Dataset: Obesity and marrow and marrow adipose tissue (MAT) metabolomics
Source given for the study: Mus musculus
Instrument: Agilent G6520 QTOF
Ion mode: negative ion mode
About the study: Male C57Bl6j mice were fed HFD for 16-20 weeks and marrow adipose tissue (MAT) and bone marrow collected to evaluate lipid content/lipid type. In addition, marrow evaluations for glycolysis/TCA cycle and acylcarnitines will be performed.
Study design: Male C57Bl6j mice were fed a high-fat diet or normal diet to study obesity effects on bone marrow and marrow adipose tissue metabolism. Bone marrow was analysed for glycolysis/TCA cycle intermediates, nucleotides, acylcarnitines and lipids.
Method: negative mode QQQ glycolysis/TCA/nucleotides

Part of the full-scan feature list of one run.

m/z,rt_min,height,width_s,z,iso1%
474.259,22.78,8.6e2,28,-,-
221.844,22.78,7.7e2,29,-,-
445.247,22.80,1.1e3,13,-,-
447.273,22.80,1.0e3,51,-,-
275.110,22.80,9.2e2,16,-,-
699.358,22.82,7.8e2,43,-,-
491.269,22.83,1.0e3,12,-,-
446.239,22.85,1.1e3,15,-,-
527.281,22.85,8.8e2,75,-,-
275.108,22.88,7.9e2,35,-,-
402.998,22.90,1.2e3,19,-,-
398.867,22.90,1.1e3,170,-,-
471.260,22.90,8.1e2,8,-,-
504.305,22.92,1.6e3,6,-,-
517.282,22.92,1.2e3,23,-,-
475.286,22.92,8.6e2,11,-,-
372.870,22.92,7.6e2,38,-,-
418.234,22.93,1.3e3,80,-,-
419.218,22.98,9.7e2,35,-,-
331.098,22.98,8.7e2,13,-,-
671.338,23.00,1.0e3,62,-,-
456.832,23.00,7.9e2,5,-,-
434.300,23.03,1.2e3,93,-,-
348.885,23.03,8.5e2,11,-,-
504.297,23.05,1.4e3,17,-,-
472.251,23.08,1.1e3,41,-,-
177.043,23.08,8.8e2,68,-,-
517.287,23.10,1.1e3,22,-,-
446.239,23.10,1.0e3,6,-,-
284.270,23.12,1.6e3,123,-,-
250.981,23.12,1.2e3,44,-,-
529.290,23.12,1.1e3,7,-,-
531.307,23.12,1.0e3,31,-,-
329.924,23.13,9.0e2,18,-,-
697.354,23.13,8.2e2,48,-,-
416.271,23.17,1.0e3,96,-,-
435.291,23.17,8.0e2,23,-,-
261.057,23.18,8.8e2,8,-,-
490.282,23.20,1.2e3,10,-,-
408.283,23.20,8.7e2,11,-,-
491.271,23.22,9.4e2,14,-,-
194.940,23.22,9.0e2,8,-,-
326.024,23.25,9.6e2,87,-,-
209.068,23.25,8.9e2,14,-,-
449.293,23.27,1.1e3,82,-,-
446.246,23.28,1.1e3,11,-,-
579.333,23.28,7.8e2,50,-,-
504.292,23.30,1.3e3,8,-,-
408.287,23.33,7.7e2,12,-,-
504.300,23.38,1.4e3,11,-,-
501.273,23.40,1.5e3,19,-,-
233.060,23.40,1.1e3,8,-,-
505.288,23.43,1.1e3,13,-,-
673.347,23.43,8.2e2,27,-,-
248.044,23.45,8.7e2,9,-,-
255.826,23.50,1.2e3,10,-,-
197.039,23.50,1.0e3,18,-,-
208.073,23.50,9.7e2,60,-,-
348.878,23.50,9.1e2,8,-,-
432.268,23.51,8.1e2,35,-,-
209.065,23.53,9.6e2,39,-,-
372.869,23.53,8.6e2,95,-,-
412.829,23.53,8.3e2,83,-,-
517.289,23.53,8.2e2,7,-,-
250.982,23.55,1.0e3,94,-,-
530.325,23.56,1.4e3,21,-,-
197.042,23.56,9.8e2,10,-,-
546.318,23.56,8.6e2,46,-,-
408.283,23.56,7.9e2,53,-,-
194.937,23.58,8.5e2,29,-,-
253.022,23.60,1.1e3,45,-,-
255.824,23.61,1.0e3,11,-,-
248.047,23.63,1.0e3,74,-,-
329.093,23.65,7.8e2,9,-,-
513.299,23.66,1.5e3,77,-,-
233.062,23.66,1.1e3,8,-,-
446.241,23.66,1.0e3,34,-,-
348.888,23.66,8.0e2,8,-,-
255.825,23.68,1.1e3,48,-,-
235.925,23.68,9.5e2,5,-,-
402.999,23.68,9.1e2,43,-,-
275.108,23.68,9.1e2,53,-,-
299.822,23.68,8.6e2,86,-,-
329.926,23.71,1.3e3,192,-,-
347.089,23.71,8.2e2,15,-,-
472.256,23.75,9.7e2,8,-,-
341.040,23.75,8.2e2,17,-,-
532.320,23.76,8.0e2,16,-,-
475.846,23.76,8.0e2,48,-,-
130.994,23.78,1.2e3,61,-,-
367.890,23.78,9.9e2,114,-,-
444.868,23.78,8.1e2,50,-,-
505.284,23.80,1.2e3,24,-,-
390.255,23.80,8.2e2,87,-,-
491.268,23.81,9.8e2,30,-,-
214.917,23.83,9.0e2,47,-,-
356.997,23.83,8.5e2,64,-,-
233.061,23.86,1.0e3,8,-,-
521.013,23.88,9.9e2,11,-,-
250.938,23.88,9.5e2,11,-,-
291.097,23.90,8.0e2,25,-,-
516.286,23.90,7.7e2,6,-,-
119.019,23.93,1.4e3,65,-,-
395.871,23.93,1.2e3,68,-,-
255.823,23.93,1.0e3,10,-,-
486.253,23.93,8.8e2,4,-,-
474.262,23.95,7.6e2,38,-,-
578.819,23.96,8.1e2,90,-,-
291.100,23.98,1.0e3,52,-,-
230.918,23.98,9.3e2,71,-,-
517.278,23.99,1.1e3,5,-,-
530.322,24.01,1.4e3,66,-,-
352.861,24.01,1.3e3,275,-,-
177.042,24.01,9.2e2,52,-,-
502.263,24.01,8.2e2,42,-,-
344.000,24.03,8.4e2,10,-,-
504.295,24.04,1.1e3,15,-,-
472.253,24.04,1.1e3,64,-,-
290.909,24.06,1.8e3,118,-,-
212.934,24.08,1.1e3,8,-,-
447.272,24.08,1.0e3,43,-,-
462.272,24.11,1.6e3,11,-,-
212.932,24.13,1.3e3,133,-,-
398.865,24.13,1.0e3,32,-,-
294.892,24.14,1.5e3,37,-,-
486.258,24.16,9.4e2,24,-,-
173.077,24.21,9.2e2,134,-,-
177.040,24.21,8.2e2,18,-,-
398.869,24.23,1.4e3,6,-,-
345.093,24.23,1.1e3,21,-,-
209.065,24.23,9.7e2,35,-,-
341.038,24.23,7.7e2,20,-,-
380.909,24.24,1.1e3,142,-,-
289.097,24.24,8.2e2,11,-,-
174.061,24.28,8.6e2,56,-,-
256.239,24.29,1.5e3,133,-,-
212.933,24.29,1.3e3,8,-,-
504.307,24.29,1.1e3,9,-,-
500.843,24.29,8.3e2,166,-,-
371.873,24.33,8.4e2,31,-,-
230.919,24.34,1.2e3,141,-,-
418.237,24.34,9.2e2,37,-,-
194.936,24.34,8.5e2,16,-,-
214.915,24.36,9.1e2,31,-,-
473.278,24.36,9.1e2,6,-,-
294.893,24.38,1.4e3,171,-,-
253.021,24.38,1.3e3,75,-,-
477.269,24.38,1.0e3,29,-,-
274.055,24.38,9.5e2,12,-,-
491.282,24.38,9.2e2,11,-,-
446.243,24.38,8.4e2,20,-,-
344.001,24.38,8.0e2,38,-,-
501.271,24.39,1.3e3,57,-,-
156.947,24.43,1.6e3,267,-,-
208.073,24.43,1.2e3,55,-,-
473.274,24.43,9.8e2,96,-,-
402.999,24.43,8.2e2,47,-,-
197.040,24.44,9.9e2,62,-,-
416.271,24.44,8.3e2,32,-,-
517.275,24.44,8.2e2,8,-,-
505.284,24.49,9.0e2,43,-,-
388.134,24.49,8.4e2,13,-,-
462.274,24.51,1.5e3,65,-,-
345.094,24.51,8.1e2,11,-,-
356.998,24.54,8.2e2,88,-,-
233.061,24.56,1.2e3,23,-,-
456.837,24.56,7.7e2,30,-,-
212.930,24.58,1.4e3,12,-,-
513.299,24.58,9.0e2,10,-,-
250.985,24.58,8.0e2,9,-,-
412.824,24.59,7.9e2,25,-,-
339.034,24.61,9.4e2,9,-,-
315.911,24.61,8.2e2,8,-,-
490.279,24.61,8.2e2,10,-,-
194.939,24.61,8.1e2,17,-,-
521.988,24.62,1.1e3,12,-,-
430.838,24.62,8.9e2,37,-,-
517.279,24.62,8.0e2,40,-,-
274.053,24.64,9.6e2,10,-,-
255.827,24.64,8.1e2,11,-,-
261.060,24.69,1.2e3,178,-,-
504.303,24.69,8.3e2,13,-,-
449.295,24.69,8.1e2,35,-,-
345.096,24.72,8.9e2,9,-,-
329.091,24.72,7.9e2,6,-,-
440.876,24.74,1.8e3,227,-,-
534.813,24.74,9.3e2,74,1,49
513.297,24.74,8.7e2,8,-,-
233.063,24.76,1.1e3,13,-,-
346.880,24.81,9.0e2,27,-,-
235.926,24.82,8.4e2,118,-,-
315.906,24.84,8.0e2,13,-,-
177.043,24.87,9.6e2,28,-,-
297.825,24.87,9.6e2,66,-,-
412.826,24.91,7.7e2,25,-,-
367.890,24.94,8.8e2,96,-,-
352.864,24.96,9.3e2,8,-,-
248.046,24.96,7.8e2,13,-,-
513.303,24.97,1.0e3,22,-,-
274.055,24.97,8.2e2,19,-,-
439.879,25.02,8.3e2,132,-,-
194.941,25.04,9.3e2,21,-,-
198.956,25.07,1.7e3,20,-,-
442.871,25.07,1.4e3,398,-,-
119.015,25.09,1.1e3,14,-,-
233.062,25.09,1.0e3,9,-,-
209.066,25.11,9.3e2,51,-,-
309.104,25.12,7.7e2,50,-,-
290.909,25.14,1.6e3,56,-,-
329.093,25.17,7.9e2,25,-,-
486.257,25.19,9.0e2,49,-,-
233.062,25.24,1.1e3,12,-,-
456.834,25.24,9.4e2,74,-,-
449.295,25.26,8.0e2,43,-,-
260.922,25.27,1.7e3,271,-,-
505.283,25.27,8.7e2,35,-,-
261.056,25.29,1.1e3,12,-,-
477.270,25.29,9.0e2,40,-,-
346.881,25.29,8.3e2,61,-,-
214.917,25.32,8.2e2,59,-,-
174.059,25.32,7.6e2,19,-,-
395.871,25.34,1.5e3,159,-,-
504.303,25.34,7.8e2,25,-,-
462.269,25.39,1.3e3,5,-,-
119.018,25.39,1.3e3,23,-,-
439.879,25.40,9.3e2,84,-,-
329.098,25.40,7.8e2,27,-,-
250.983,25.47,8.6e2,29,-,-
501.270,25.50,1.1e3,30,-,-
191.023,25.50,1.0e3,26,-,-
518.854,25.50,9.8e2,171,1,48
380.909,25.54,9.2e2,47,-,-
194.937,25.54,8.9e2,16,-,-
116.965,25.54,8.5e2,18,-,-
371.873,25.54,8.3e2,110,-,-
534.813,25.57,1.1e3,76,-,-
253.024,25.57,1.1e3,19,-,-
208.074,25.57,1.1e3,47,-,-
505.281,25.59,9.5e2,23,-,-
315.908,25.60,8.8e2,41,-,-
504.296,25.67,8.0e2,27,-,-
194.941,25.69,9.9e2,39,-,-
372.870,25.69,7.9e2,129,-,-
209.069,25.70,8.6e2,10,-,-
198.957,25.72,1.6e3,229,-,-
174.062,25.74,7.6e2,58,-,-
173.077,25.75,1.0e3,111,-,-
193.055,25.75,7.8e2,18,-,-
352.864,25.77,1.0e3,8,-,-
214.917,25.79,8.4e2,25,-,-
412.828,25.80,8.0e2,82,-,-
517.277,25.80,7.8e2,22,-,-
315.908,25.85,7.8e2,11,-,-
253.020,25.90,1.1e3,45,-,-
191.023,25.90,8.8e2,25,-,-
456.835,25.90,8.4e2,11,-,-
116.966,25.90,7.9e2,9,-,-
449.293,25.92,8.1e2,34,-,-
356.994,25.93,8.9e2,8,-,-
274.059,25.93,7.6e2,9,-,-
477.271,25.95,8.6e2,25,-,-
297.824,25.97,7.9e2,31,-,-
94.982,26.03,8.1e2,37,-,-
397.868,26.07,1.7e3,226,-,-
248.045,26.12,9.1e2,21,-,-
504.300,26.13,8.0e2,16,-,-
255.821,26.13,7.9e2,12,-,-
398.866,26.15,1.4e3,149,-,-
191.020,26.17,8.7e2,6,-,-
193.056,26.18,8.7e2,28,-,-
430.836,26.25,8.9e2,32,-,-
504.290,26.27,8.7e2,16,-,-
472.259,26.27,8.1e2,7,-,-
119.019,26.28,1.4e3,26,-,-
518.852,26.37,8.5e2,41,-,-
488.281,26.38,1.3e3,9,-,-
209.065,26.40,1.1e3,90,-,-
250.982,26.42,8.2e2,10,-,-
504.296,26.42,8.2e2,9,-,-
208.073,26.45,1.1e3,52,-,-
198.955,26.50,1.5e3,10,-,-
174.061,26.50,9.3e2,49,-,-
290.909,26.52,1.8e3,89,-,-
194.940,26.52,9.6e2,43,-,-
356.998,26.52,9.1e2,52,-,-
486.255,26.55,1.0e3,22,-,-
473.277,26.56,1.3e3,7,-,-
546.311,26.58,7.9e2,17,-,-
663.348,26.58,7.7e2,9,-,-
365.890,26.60,1.4e3,25,-,-
253.023,26.60,1.4e3,53,-,-
543.285,26.60,7.6e2,16,-,-
380.908,26.61,1.1e3,42,-,-
233.061,26.63,1.1e3,34,-,-
293.894,26.66,1.7e3,117,-,-
474.258,26.66,9.7e2,6,-,-
275.105,26.66,8.1e2,9,-,-
475.295,26.68,1.1e3,14,-,-
291.103,26.68,9.1e2,7,-,-
253.020,26.70,1.6e3,12,-,-
263.057,26.70,8.6e2,18,-,-
516.286,26.71,9.0e2,19,-,-
174.061,26.73,1.3e3,28,-,-
230.918,26.73,9.9e2,52,-,-
318.151,26.73,7.8e2,34,-,-
490.286,26.75,1.7e3,15,-,-
531.298,26.76,1.4e3,17,-,-
446.248,26.78,1.4e3,20,-,-
499.281,26.78,1.4e3,19,-,-
419.215,26.78,1.1e3,11,-,-
192.071,26.78,1.1e3,60,-,-
545.291,26.78,1.0e3,20,-,-
285.101,26.78,1.0e3,39,-,-
518.285,26.78,9.6e2,23,-,-
250.980,26.78,8.7e2,11,-,-
326.024,26.78,8.5e2,20,-,-
491.275,26.80,1.4e3,21,-,-
329.096,26.80,1.2e3,30,-,-
458.224,26.80,9.9e2,11,-,-
477.274,26.81,1.7e3,35,-,-
291.100,26.81,9.0e2,18,-,-
479.270,26.81,7.6e2,24,-,-
435.287,26.85,1.5e3,31,1,39
212.932,26.85,1.3e3,54,-,-
664.338,26.85,9.4e2,11,-,-
346.881,26.86,1.6e3,194,1,34
476.321,26.86,1.4e3,12,-,-
475.297,26.86,1.4e3,7,-,-
209.067,26.86,1.2e3,57,-,-
591.335,26.88,1.1e3,31,-,-
681.353,26.88,1.0e3,29,-,-
607.375,26.88,9.1e2,9,-,-
364.241,26.88,8.7e2,28,-,-
401.201,26.88,7.6e2,14,-,-
391.251,26.90,8.1e2,22,-,-
709.360,26.90,7.7e2,29,1,60
545.299,26.91,1.0e3,17,-,-
348.880,26.91,9.4e2,31,-,-
459.310,26.93,1.7e3,43,-,-
499.284,26.93,1.7e3,41,-,-
316.064,26.93,1.4e3,15,-,-
448.269,26.93,1.1e3,5,-,-
438.970,26.93,9.4e2,37,-,-
415.183,26.93,8.0e2,36,-,-
531.305,26.95,1.6e3,51,-,-
697.354,26.95,1.6e3,153,1,51
180.992,26.95,1.4e3,26,-,-
488.967,26.95,1.4e3,13,-,-
605.348,26.95,1.3e3,47,-,-
558.319,26.95,8.4e2,15,-,-
674.359,26.95,7.8e2,22,-,-
297.825,26.96,1.6e3,107,-,-
195.813,26.96,1.3e3,163,-,-
471.259,26.96,1.3e3,22,-,-
361.192,26.96,7.6e2,23,-,-
699.363,26.98,1.4e3,65,1,42
460.236,26.98,1.2e3,22,-,-
543.296,26.98,1.1e3,20,-,-
665.338,26.98,9.5e2,28,-,-
332.142,26.98,8.8e2,18,-,-
417.186,26.98,7.9e2,15,-,-
418.235,27.00,1.9e3,49,-,-
419.277,27.00,1.4e3,35,-,-
544.305,27.00,1.2e3,66,-,-
643.362,27.00,1.1e3,33,-,-
664.348,27.00,9.5e2,20,-,-
765.350,27.00,8.7e2,46,-,-
278.155,27.00,8.5e2,29,-,-
334.146,27.00,7.7e2,44,-,-
459.304,27.01,1.6e3,15,-,-
527.282,27.01,1.2e3,68,-,-
196.996,27.01,8.8e2,63,-,-
275.222,27.03,1.5e3,66,-,-
579.333,27.03,1.3e3,61,1,41
199.172,27.03,1.3e3,19,-,-
275.109,27.03,1.1e3,56,-,-
753.384,27.03,9.2e2,152,-,-
431.279,27.03,8.2e2,61,-,-
637.347,27.05,1.6e3,88,-,-
475.293,27.05,1.6e3,15,-,-
432.267,27.05,1.4e3,43,-,-
464.273,27.05,1.4e3,41,-,-
506.303,27.05,1.1e3,29,-,-
450.318,27.05,1.0e3,13,-,-
458.232,27.05,1.0e3,7,-,-
619.345,27.05,9.6e2,26,-,-
304.174,27.05,8.7e2,35,-,-
755.384,27.05,8.3e2,51,-,-
532.319,27.06,1.9e3,23,-,-
157.125,27.06,1.1e3,71,-,-
193.057,27.06,9.7e2,64,-,-
401.204,27.08,7.7e2,20,-,-
299.206,27.10,1.4e3,16,-,-
289.101,27.10,8.5e2,13,-,-
365.231,27.10,7.8e2,30,-,-
331.105,27.11,1.6e3,25,-,-
727.365,27.11,1.6e3,177,1,47
514.294,27.11,1.3e3,55,-,-
511.291,27.11,8.8e2,12,-,-
674.348,27.11,8.2e2,16,-,-
